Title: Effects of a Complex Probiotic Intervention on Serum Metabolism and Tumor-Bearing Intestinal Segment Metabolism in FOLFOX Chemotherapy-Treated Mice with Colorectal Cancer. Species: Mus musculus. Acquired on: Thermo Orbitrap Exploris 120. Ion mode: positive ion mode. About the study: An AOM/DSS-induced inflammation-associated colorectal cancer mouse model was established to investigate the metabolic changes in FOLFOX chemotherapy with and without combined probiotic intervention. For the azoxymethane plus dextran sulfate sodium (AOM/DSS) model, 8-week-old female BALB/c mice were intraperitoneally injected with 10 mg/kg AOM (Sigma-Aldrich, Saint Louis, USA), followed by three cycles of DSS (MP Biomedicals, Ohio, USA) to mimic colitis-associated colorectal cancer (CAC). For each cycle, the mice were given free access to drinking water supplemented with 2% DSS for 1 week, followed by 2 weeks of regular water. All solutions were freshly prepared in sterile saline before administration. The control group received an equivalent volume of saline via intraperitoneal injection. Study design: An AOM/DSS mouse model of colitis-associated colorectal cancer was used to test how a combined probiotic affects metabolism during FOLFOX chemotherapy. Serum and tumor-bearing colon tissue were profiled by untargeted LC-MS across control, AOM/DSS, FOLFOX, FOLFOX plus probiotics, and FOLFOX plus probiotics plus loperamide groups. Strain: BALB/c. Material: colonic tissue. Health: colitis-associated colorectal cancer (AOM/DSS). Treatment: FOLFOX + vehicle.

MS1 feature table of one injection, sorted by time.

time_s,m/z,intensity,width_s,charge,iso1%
104,383.789,3.0e5,3,2,63
104,152.056,2.9e5,3,-,-
104,371.264,2.7e5,3,-,-
104,186.036,1.5e5,5,-,-
104,209.165,1.1e5,63,-,-
104,275.277,1.1e5,13,-,-
104,226.159,1.0e5,29,-,-
105,146.117,1.2e6,4,-,-
105,550.386,1.2e6,3,1,39
105,711.541,4.2e5,3,-,-
105,300.199,4.2e5,3,-,-
105,727.515,3.6e5,3,-,-
105,76.618,2.6e5,3,-,-
105,242.077,2.0e5,34,-,-
105,530.358,1.9e5,3,-,-
105,148.042,1.9e5,5,-,-
105,87.044,1.8e5,4,-,-
105,356.279,1.4e5,7,-,-
105,84.064,1.3e5,31,-,-
105,263.096,1.2e5,8,-,-
105,209.201,9.6e4,22,-,-
106,183.061,1.2e6,32,-,-
106,344.279,1.2e6,3,1,17
106,602.392,8.1e5,3,-,-
106,147.091,6.5e5,5,-,-
106,528.342,5.8e5,3,-,-
106,328.104,3.2e5,3,-,-
106,201.087,3.2e5,6,-,-
106,634.942,3.0e5,3,-,-
106,592.336,2.8e5,4,-,-
106,185.059,2.0e5,27,-,-
106,159.055,1.9e5,10,-,-
106,78.956,1.3e5,13,-,-
106,409.198,1.1e5,11,-,-
106,182.066,1.0e5,22,-,-
106,608.464,1.2e6,3,1,37
106,667.272,8.2e5,3,-,-
106,651.298,5.6e5,3,-,-
106,536.371,4.9e5,3,-,-
106,200.996,4.5e5,34,-,-
106,924.559,3.7e5,3,-,-
106,148.075,3.7e5,3,-,-
106,98.975,3.1e5,25,-,-
106,206.077,2.7e5,15,-,-
106,516.342,2.4e5,3,-,-
106,116.143,1.8e5,74,-,-
106,177.138,1.5e5,8,-,-
106,117.066,1.1e5,16,-,-
107,167.048,9.2e5,28,-,-
107,199.999,7.8e5,31,-,-
107,645.286,6.0e5,3,-,-
107,302.063,3.3e5,5,-,-
107,309.090,3.0e5,6,-,-
107,418.316,3.0e5,3,-,-
107,337.237,2.9e5,4,-,-
107,111.091,2.7e5,72,-,-
107,267.072,2.7e5,34,-,-
107,193.145,2.0e5,42,-,-
107,130.065,1.9e5,11,-,-
108,518.300,1.5e6,3,1,22
108,606.449,1.1e6,3,1,35
108,580.407,7.8e5,3,-,-
108,328.248,7.0e5,3,-,-
108,552.306,6.4e5,3,-,-
108,104.992,5.7e5,33,-,-
108,510.296,4.6e5,3,-,-
108,568.280,4.5e5,5,-,-
108,130.159,4.4e5,47,-,-
108,594.449,3.2e5,3,-,-
108,512.310,2.9e5,3,-,-
108,342.263,1.8e5,4,-,-
108,184.062,1.6e5,18,-,-
108,85.076,1.5e5,25,-,-
108,135.044,1.3e5,25,-,-
108,136.940,1.2e5,24,-,-
108,929.633,1.3e6,3,-,-
108,548.275,1.2e6,3,1,55
108,564.249,9.1e5,3,1,53
108,510.354,8.6e5,3,-,-
108,158.012,7.3e5,23,-,-
108,1007.644,4.1e5,3,-,-
108,207.076,1.9e5,13,-,-
108,168.065,1.1e5,5,-,-
109,747.429,1.4e6,3,-,-
109,902.572,1.3e6,3,1,53
109,1039.670,1.2e6,2,-,-
109,478.329,9.7e5,5,1,32
109,965.599,8.4e5,2,-,-
109,540.248,7.7e5,3,-,-
109,598.317,6.4e5,2,-,-
109,250.079,5.9e5,5,-,-
109,604.433,5.5e5,3,-,-
109,524.251,5.4e5,3,-,-
109,508.278,5.1e5,3,-,-
109,909.544,5.0e5,3,1,57
109,627.535,4.6e5,4,1,62
109,546.301,4.4e5,7,-,-
109,887.563,4.3e5,4,-,-
109,925.516,4.3e5,3,1,43
109,1005.627,3.2e5,4,-,-
109,130.086,2.3e5,3,-,-
109,602.416,2.0e5,3,-,-
109,288.155,1.6e5,12,-,-
109,290.269,1.3e5,32,-,-
110,979.605,1.6e6,3,1,57
110,184.072,1.4e6,6,-,-
110,959.644,1.3e6,2,1,50
110,524.274,1.2e6,3,1,28
110,1015.671,1.1e6,2,-,-
110,199.001,1.1e6,36,-,-
110,249.126,1.0e6,4,-,-
110,276.116,8.3e5,4,-,-
110,266.053,7.4e5,5,-,-
110,1001.584,4.8e5,3,-,-
110,596.370,4.2e5,3,-,-
110,598.387,2.9e5,3,-,-
110,339.141,2.4e5,4,-,-
110,158.972,2.2e5,33,-,-
110,222.055,1.8e5,18,-,-
110,132.077,1.7e5,29,-,-
110,785.586,1.6e5,5,-,-
110,137.107,1.4e5,19,-,-
110,901.604,1.5e6,2,-,-
110,498.288,1.4e6,4,1,25
110,504.308,1.4e6,3,1,33
110,500.254,9.4e5,3,-,-
110,450.298,8.9e5,3,-,-
110,561.355,5.8e5,3,-,-
110,877.558,4.9e5,3,-,-
110,554.390,4.3e5,3,-,-
110,184.078,3.5e5,5,-,-
110,498.414,2.7e5,3,-,-
110,97.039,2.3e5,35,-,-
110,592.209,1.7e5,3,-,-
110,104.070,1.5e5,29,-,-
110,143.035,1.4e5,16,-,-
111,899.587,8.8e5,3,-,-
111,592.469,7.0e5,3,-,-
111,482.262,6.3e5,3,-,-
111,975.570,5.3e5,3,-,-
111,576.236,4.6e5,4,-,-
111,917.594,3.8e5,4,-,-
111,564.401,3.8e5,3,-,-
111,89.115,3.1e5,28,-,-
111,339.289,2.9e5,3,-,-
111,100.039,2.7e5,50,-,-
111,907.604,1.9e5,3,-,-
112,836.543,1.3e6,5,1,52
112,588.343,1.1e6,3,-,-
112,362.113,1.1e6,4,1,25
112,382.258,3.4e5,3,-,-
112,251.102,2.2e5,3,-,-
112,150.055,1.5e5,41,-,-
112,424.282,1.4e6,3,-,-
112,586.328,1.4e6,2,-,-
112,878.572,1.2e6,3,-,-
112,490.351,1.2e6,3,1,28
112,500.275,1.2e6,3,-,-
112,472.399,1.1e6,3,-,-
112,582.294,1.0e6,3,-,-
112,492.367,1.0e6,3,-,-
112,566.320,1.0e6,3,-,-
112,142.035,9.5e5,29,-,-
112,880.588,8.1e5,3,-,-
112,717.554,5.4e5,3,-,-
112,834.526,3.8e5,3,-,-
112,179.118,2.9e5,49,-,-
112,915.578,2.6e5,3,-,-
112,199.039,2.2e5,15,-,-
112,858.523,1.6e5,4,-,-
112,159.112,1.4e5,3,-,-
113,631.122,1.0e6,3,-,-
113,454.293,1.0e6,3,-,-
113,602.349,8.9e5,3,-,-
113,606.363,8.3e5,2,-,-
113,650.459,7.0e5,3,-,-
113,558.355,6.5e5,3,-,-
113,584.310,4.1e5,3,-,-
113,144.032,1.6e5,21,-,-
113,184.045,1.4e5,3,-,-
114,468.307,1.0e6,3,-,-
114,538.424,1.0e6,3,-,-
114,534.352,9.8e5,3,-,-
114,600.332,6.0e5,3,-,-
114,645.289,5.4e5,3,-,-
114,175.071,3.4e5,4,-,-
114,532.337,1.4e6,3,-,-
114,530.323,1.3e6,3,-,-
114,410.265,7.3e5,3,-,-
114,916.587,5.6e5,3,-,-
114,790.557,4.1e5,3,-,-
114,788.545,2.8e5,4,-,-
114,452.394,1.4e5,11,-,-
114,260.212,1.3e5,18,-,-
115,1019.701,1.4e6,3,1,52
115,393.224,1.2e6,5,-,-
115,237.123,1.2e6,4,-,-
115,127.098,1.2e6,21,-,-
115,409.198,1.1e6,5,1,28
115,335.221,6.6e5,6,1,34
115,416.299,6.4e5,5,-,-
115,314.232,5.8e5,3,-,-
115,388.269,4.5e5,3,-,-
115,248.085,2.3e5,7,-,-
115,1002.656,1.4e6,4,-,-
115,999.636,1.2e6,4,-,-
115,904.530,1.1e6,3,-,-
115,574.316,1.1e6,3,-,-
115,332.096,1.1e6,5,-,-
115,1001.654,9.1e5,3,-,-
115,138.043,9.1e5,5,-,-
115,622.430,8.6e5,3,-,-
115,578.330,8.5e5,3,-,-
115,317.211,8.4e5,3,-,-
115,124.086,6.9e5,3,-,-
115,342.177,5.3e5,3,-,-
115,275.048,4.1e5,7,-,-
115,526.431,3.4e5,17,-,-
115,661.305,3.0e5,2,-,-
115,395.178,2.4e5,7,-,-
115,302.207,2.1e5,3,-,-
115,785.586,1.9e5,5,-,-
115,408.082,1.4e5,4,-,-
116,772.385,1.4e6,3,1,31
116,516.305,1.3e6,3,-,-
116,532.280,1.3e6,3,-,-
116,478.328,7.5e5,3,-,-
116,430.351,5.3e5,3,-,-
116,997.619,4.7e5,3,-,-
116,172.063,3.2e5,6,-,-
116,312.216,1.7e5,3,-,-
116,329.026,1.7e5,11,-,-
116,139.123,1.4e5,70,-,-
117,314.145,1.5e6,7,1,12
117,546.331,1.4e6,3,-,-
117,267.133,1.2e6,3,-,-
117,171.055,1.1e6,9,1,15
117,327.141,8.0e5,7,-,-
117,770.370,6.4e5,3,-,-
117,341.305,6.0e5,3,-,-
117,542.262,4.4e5,3,-,-
117,380.131,2.9e5,6,-,-
117,119.035,2.2e5,6,-,-
117,199.180,1.4e5,21,-,-
117,492.308,7.2e5,3,-,-
117,392.185,3.9e5,3,-,-
117,382.146,3.5e5,7,-,-
117,540.245,3.5e5,5,-,-
117,390.161,2.6e5,6,-,-
117,169.061,2.5e5,26,-,-
117,135.003,2.4e5,5,-,-
117,211.039,2.2e5,5,-,-
117,404.142,1.8e5,5,-,-
117,351.078,1.7e5,10,-,-
117,150.977,1.6e5,5,-,-
117,123.055,1.4e5,37,-,-
117,142.122,1.4e5,5,-,-
118,217.154,1.6e6,3,-,-
118,170.117,1.3e6,4,-,-
118,188.128,1.2e6,4,-,-
118,504.342,1.2e6,3,-,-
118,285.083,1.1e6,4,-,-
118,500.274,1.0e6,3,-,-
118,210.110,8.9e5,4,-,-
118,294.090,7.3e5,7,-,-
118,377.145,7.1e5,3,-,-
118,516.249,5.6e5,2,-,-
118,490.291,5.6e5,3,-,-
118,746.373,4.9e5,2,-,-
118,153.040,3.6e5,3,-,-
118,174.102,3.5e5,7,-,-
118,233.186,3.5e5,3,-,-
118,226.084,2.6e5,3,-,-
118,411.057,2.1e5,9,-,-
118,313.051,2.0e5,10,-,-
119,108.055,1.3e6,4,-,-
119,310.201,8.5e5,3,-,-
119,436.281,7.7e5,4,-,-
119,97.076,7.1e5,79,-,-
119,514.230,7.1e5,3,-,-
119,498.256,5.7e5,3,-,-
119,481.346,4.3e5,3,-,-
119,490.327,3.1e5,3,-,-
119,323.038,3.0e5,4,-,-
119,126.102,2.7e5,74,-,-
119,100.112,1.9e5,34,-,-
119,184.144,1.8e5,20,-,-
119,392.156,1.7e5,3,-,-
119,311.171,1.5e5,12,-,-
119,233.092,1.1e5,10,-,-
119,101.071,1.0e5,32,-,-
119,342.238,9.5e4,5,-,-
119,308.208,9.4e4,17,-,-
119,488.311,1.1e6,3,-,-
119,504.285,6.7e5,3,-,-
119,248.168,2.9e5,3,-,-
119,332.070,2.7e5,3,-,-
119,164.082,2.2e5,67,-,-
119,381.126,1.8e5,7,-,-
119,267.072,1.7e5,12,-,-
119,193.144,1.5e5,36,-,-
119,122.071,1.4e5,21,-,-
119,165.102,1.3e5,37,-,-
119,147.055,1.2e5,35,-,-
119,165.138,1.1e5,36,-,-
119,195.011,1.1e5,6,-,-
119,86.060,1.0e5,27,-,-
119,130.065,9.2e4,16,-,-
120,107.049,9.9e5,34,-,-
120,128.143,9.6e5,21,-,-
120,392.021,6.0e5,9,-,-
120,288.217,3.4e5,3,-,-
120,358.258,2.7e5,5,-,-
120,407.995,1.9e5,7,-,-
120,219.174,1.1e5,19,-,-
120,135.044,1.1e5,19,-,-
120,183.149,9.5e4,29,-,-
121,376.047,4.7e5,9,-,-
121,454.327,4.7e5,4,-,-
121,495.319,4.5e5,5,-,-
121,462.296,7.1e5,3,-,-
121,128.082,4.8e5,52,-,-
121,478.269,3.7e5,3,-,-
121,402.206,1.6e5,3,-,-
121,414.003,1.2e5,7,-,-
121,476.999,1.2e5,6,-,-
121,177.138,1.0e5,34,-,-
121,137.071,9.5e4,27,-,-
123,102.102,1.9e5,3,-,-
124,198.062,8.4e5,3,-,-
124,393.225,4.3e5,4,1,24
124,88.050,3.5e5,36,-,-
124,172.083,2.6e5,5,-,-
124,317.211,2.3e5,6,-,-
124,258.108,3.6e5,4,-,-
124,286.201,3.0e5,4,-,-
124,101.107,2.7e5,21,-,-
124,382.259,1.1e5,3,-,-
124,158.972,1.1e5,10,-,-
125,135.091,3.7e5,15,-,-
126,288.192,5.0e5,3,-,-
126,274.201,2.8e5,4,-,-
126,273.048,6.0e5,4,-,-
126,257.074,4.4e5,4,-,-
126,235.066,1.4e5,4,-,-
126,168.065,1.2e5,29,-,-
126,224.113,1.2e5,3,-,-
126,449.128,9.2e4,6,-,-
127,113.046,4.2e5,34,-,-
127,335.222,4.0e5,3,1,20
127,426.321,2.7e5,4,-,-
127,315.041,2.5e5,4,-,-
127,331.015,2.1e5,4,-,-
127,332.070,1.7e5,3,-,-
127,281.149,1.4e5,4,-,-
127,294.062,1.3e5,13,-,-
127,146.092,1.2e5,18,-,-
127,370.259,1.1e5,3,-,-
128,152.057,2.8e5,6,-,-
128,267.134,2.6e5,3,-,-
128,216.113,2.2e5,6,-,-
128,199.086,9.4e4,4,-,-
129,306.091,7.5e5,4,1,15
129,334.274,4.1e5,3,-,-
129,118.122,1.7e5,5,-,-
129,268.104,1.1e5,20,-,-
129,107.967,8.4e5,35,-,-
129,123.941,6.1e5,32,-,-
129,87.055,6.1e5,30,-,-
129,139.915,5.3e5,30,-,-
129,208.918,2.8e5,11,-,-
129,224.892,2.1e5,12,-,-
129,309.870,1.5e5,13,-,-
129,293.896,1.5e5,12,-,-
129,192.944,1.2e5,11,-,-
130,70.029,1.4e6,28,-,-
130,97.039,4.1e5,21,-,-
130,149.071,3.4e5,72,-,-
130,119.064,2.6e5,11,-,-
130,275.103,1.5e5,4,-,-
130,160.901,1.5e5,8,-,-
130,240.866,9.9e4,25,-,-
131,165.065,1.1e6,36,-,-
131,87.092,5.8e5,13,-,-
131,148.039,5.2e5,34,1,11
131,110.071,3.5e5,36,-,-
131,222.087,3.0e5,10,-,-
131,330.227,2.7e5,3,-,-
131,131.081,1.8e5,30,-,-
131,81.045,1.8e5,70,-,-
131,277.154,1.5e5,5,-,-
131,150.055,1.5e5,29,-,-
131,84.044,1.1e5,30,-,-
131,203.139,1.4e6,4,-,-
131,202.097,1.2e6,3,1,11
131,185.071,8.2e5,3,-,-
131,233.149,6.5e5,3,-,-
131,290.059,3.1e5,9,-,-
131,272.185,1.3e5,4,-,-
131,275.160,9.1e4,3,-,-
